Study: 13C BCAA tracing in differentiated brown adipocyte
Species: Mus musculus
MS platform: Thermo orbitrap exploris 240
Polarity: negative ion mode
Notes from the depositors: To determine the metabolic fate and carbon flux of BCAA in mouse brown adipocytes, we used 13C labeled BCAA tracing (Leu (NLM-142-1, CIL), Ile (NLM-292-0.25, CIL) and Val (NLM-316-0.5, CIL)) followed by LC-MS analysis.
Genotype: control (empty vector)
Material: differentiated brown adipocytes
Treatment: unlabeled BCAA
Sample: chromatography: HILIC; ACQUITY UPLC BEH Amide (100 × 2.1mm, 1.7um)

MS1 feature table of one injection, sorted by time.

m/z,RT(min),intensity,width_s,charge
293.9456,2.00,1.8e5,16,-
431.3166,2.00,1.8e5,5,-
379.0812,2.00,1.8e5,4,-
316.9825,2.00,1.7e5,9,-
227.1289,2.00,1.7e5,9,-
397.0375,2.00,1.6e5,4,-
201.1133,2.00,1.6e5,16,-
129.0306,2.00,1.5e5,37,-
195.0140,2.00,1.5e5,4,-
125.0356,2.00,1.4e5,9,-
338.9639,2.00,1.3e5,6,-
257.1395,2.00,1.2e5,10,-
169.0870,2.00,1.1e5,19,-
383.1069,2.00,1.1e5,6,-
339.0597,2.00,1.0e5,5,-
334.9389,2.00,9.7e4,5,-
201.0670,2.00,9.3e4,18,-
257.9608,2.00,9.2e4,16,-
312.8991,2.00,8.7e4,17,-
315.1453,2.00,8.5e4,7,-
239.1291,2.00,8.3e4,7,-
201.1496,2.00,8.0e4,7,-
173.9575,2.01,1.0e6,15,1
157.0870,2.01,1.0e6,10,1
267.1087,2.01,9.2e5,11,1
356.1030,2.01,8.9e5,10,1
202.0837,2.01,8.5e5,15,-
174.9548,2.01,7.4e5,14,-
165.0669,2.01,6.4e5,14,1
154.9906,2.01,5.9e5,16,-
353.0485,2.01,5.8e5,5,-
175.0183,2.01,5.7e5,21,-
202.0722,2.01,5.5e5,8,-
228.9842,2.01,5.3e5,15,-
193.0175,2.01,4.6e5,12,-
340.1067,2.01,4.5e5,3,-
85.0295,2.01,3.7e5,19,-
249.1133,2.01,3.6e5,4,-
329.1762,2.01,3.3e5,5,-
187.1341,2.01,3.1e5,10,-
215.0926,2.01,2.7e5,23,-
284.0890,2.01,2.7e5,7,-
419.1307,2.01,2.6e5,5,-
203.0864,2.01,2.6e5,9,-
211.9732,2.01,2.5e5,15,-
80.9168,2.01,2.5e5,9,-
78.9189,2.01,2.4e5,8,-
325.1846,2.01,2.3e5,14,-
392.9049,2.01,2.2e5,15,-
483.1734,2.01,2.2e5,4,-
265.1083,2.01,2.1e5,14,-
159.1027,2.01,2.1e5,17,-
134.0473,2.01,2.1e5,7,-
156.9876,2.01,2.0e5,17,-
202.0886,2.01,2.0e5,10,-
229.1082,2.01,1.9e5,14,-
314.9843,2.01,1.8e5,16,-
155.9470,2.01,1.8e5,14,-
233.9788,2.01,1.8e5,16,-
255.9607,2.01,1.7e5,14,-
343.0963,2.01,1.6e5,5,-
204.9812,2.01,1.5e5,5,-
234.9760,2.01,1.5e5,14,-
182.0459,2.01,1.3e5,7,-
319.0106,2.01,1.3e5,15,-
268.9792,2.01,1.3e5,16,-
298.9898,2.01,1.2e5,9,-
213.0882,2.01,1.2e5,7,-
267.0543,2.01,1.2e5,7,-
197.9938,2.01,1.1e5,14,-
299.2230,2.01,1.1e5,6,-
269.2487,2.01,1.1e5,19,-
196.0252,2.01,1.1e5,28,-
213.1498,2.01,9.6e4,19,-
262.0935,2.01,9.3e4,8,-
430.8610,2.01,9.2e4,11,-
223.0283,2.01,9.2e4,9,-
370.8686,2.01,9.1e4,7,-
255.0876,2.01,8.9e4,20,-
222.0701,2.01,8.8e4,10,-
408.8789,2.01,8.8e4,13,-
302.1018,2.01,8.7e4,6,-
243.1239,2.01,8.4e4,11,-
310.9568,2.01,8.0e4,15,-
327.1815,2.01,7.6e4,21,-
202.0734,2.02,6.7e5,9,-
293.1761,2.02,6.4e5,17,1
199.0978,2.02,5.0e5,10,-
237.0617,2.02,4.9e5,16,-
163.0183,2.02,3.5e5,19,-
202.0706,2.02,3.3e5,6,-
267.0908,2.02,3.0e5,13,-
117.9288,2.02,2.5e5,16,-
287.0445,2.02,2.1e5,5,-
150.0231,2.02,2.1e5,14,-
152.0064,2.02,2.0e5,11,-
202.0679,2.02,1.9e5,4,-
239.0231,2.02,1.9e5,9,-
193.0256,2.02,1.8e5,20,-
207.0817,2.02,1.5e5,9,-
297.1532,2.02,1.5e5,10,-
187.0612,2.02,1.2e5,18,-
121.9918,2.02,1.1e5,19,-
269.1397,2.02,1.0e5,16,-
339.1995,2.02,9.4e4,18,-
209.0838,2.02,9.0e4,11,-
299.0445,2.02,8.8e4,6,-
332.8843,2.02,7.6e4,12,-
148.0405,2.04,7.0e5,14,-
151.0652,2.04,3.9e5,17,-
275.0861,2.04,3.0e5,20,1
311.1689,2.04,2.7e5,10,-
203.0855,2.04,2.5e5,16,-
162.0197,2.04,2.3e5,15,-
175.0432,2.04,2.0e5,11,-
213.1132,2.04,1.9e5,10,-
151.0558,2.04,1.7e5,15,-
474.8539,2.04,1.6e5,12,-
250.9687,2.04,1.5e5,15,-
316.9249,2.04,1.3e5,13,-
187.0977,2.04,1.2e5,24,-
112.0153,2.04,1.2e5,16,-
95.0251,2.04,1.1e5,107,-
194.0536,2.04,1.0e5,11,-
237.0073,2.04,1.0e5,15,-
98.0248,2.04,1.0e5,19,-
285.1345,2.04,1.0e5,18,-
195.0507,2.04,1.0e5,9,-
305.1720,2.04,9.7e4,18,-
154.0372,2.04,8.5e4,22,-
256.9578,2.04,8.5e4,15,-
297.2438,2.04,8.4e4,14,-
286.0057,2.04,8.1e4,9,-
297.1346,2.04,8.1e4,7,-
269.0781,2.04,7.9e4,5,-
276.0297,2.05,7.1e5,60,-
256.2365,2.05,5.2e5,17,-
215.0231,2.05,4.0e5,11,-
151.0570,2.05,3.6e5,9,-
184.0286,2.05,2.2e5,17,-
175.0248,2.05,2.1e5,15,-
166.0621,2.05,1.9e5,28,-
159.0663,2.05,1.8e5,14,-
130.0146,2.05,1.6e5,20,-
161.0357,2.05,1.6e5,15,-
144.0303,2.05,1.6e5,17,-
152.0103,2.05,1.5e5,11,-
126.0197,2.05,1.2e5,24,-
225.1134,2.05,1.2e5,16,-
169.0619,2.05,1.1e5,16,-
145.0143,2.05,1.0e5,17,-
253.0931,2.05,8.4e4,17,-
352.9376,2.05,7.8e4,10,-
221.0667,2.07,7.6e5,10,-
164.0353,2.07,5.2e5,15,-
281.1244,2.07,3.5e5,10,-
259.9995,2.07,2.8e5,12,-
375.3114,2.07,2.5e5,14,-
208.0827,2.07,2.2e5,14,-
156.0013,2.07,1.6e5,17,-
307.0469,2.07,1.5e5,9,-
133.9959,2.07,1.4e5,10,-
153.0037,2.07,1.4e5,10,-
90.0278,2.07,1.2e5,19,-
197.0820,2.07,1.2e5,21,-
147.0123,2.07,1.1e5,20,-
149.9448,2.07,1.1e5,11,-
147.0300,2.07,9.9e4,17,-
183.9134,2.07,9.8e4,7,-
195.0412,2.07,8.9e4,17,-
285.2073,2.07,8.7e4,20,-
191.0926,2.07,8.0e4,9,-
239.0926,2.07,7.8e4,14,-
194.9399,2.07,7.7e4,7,-
282.0654,2.07,7.7e4,6,-
201.0770,2.07,7.6e4,28,-
148.0616,2.08,1.0e6,13,1
285.0106,2.08,5.4e5,11,-
137.0456,2.08,3.2e5,13,-
330.9020,2.08,2.2e5,15,-
199.9783,2.08,2.0e5,12,-
207.0512,2.08,1.2e5,16,-
152.9863,2.08,8.3e4,6,-
330.9564,2.08,7.8e4,11,-
127.0168,2.10,9.2e5,17,-
183.0874,2.10,6.8e5,9,-
247.9995,2.10,3.8e5,10,-
226.0433,2.10,2.4e5,10,-
292.9769,2.10,2.4e5,11,-
147.9466,2.10,2.4e5,11,-
103.0037,2.10,2.3e5,11,-
191.0803,2.10,1.4e5,11,-
311.0443,2.10,1.3e5,10,-
206.0207,2.10,9.4e4,44,-
114.0278,2.10,9.1e4,18,-
125.9002,2.10,8.5e4,18,-
243.0544,2.10,7.8e4,7,-
114.9363,2.11,8.9e5,11,-
71.0139,2.11,8.3e5,15,-
137.9406,2.11,2.6e5,80,-
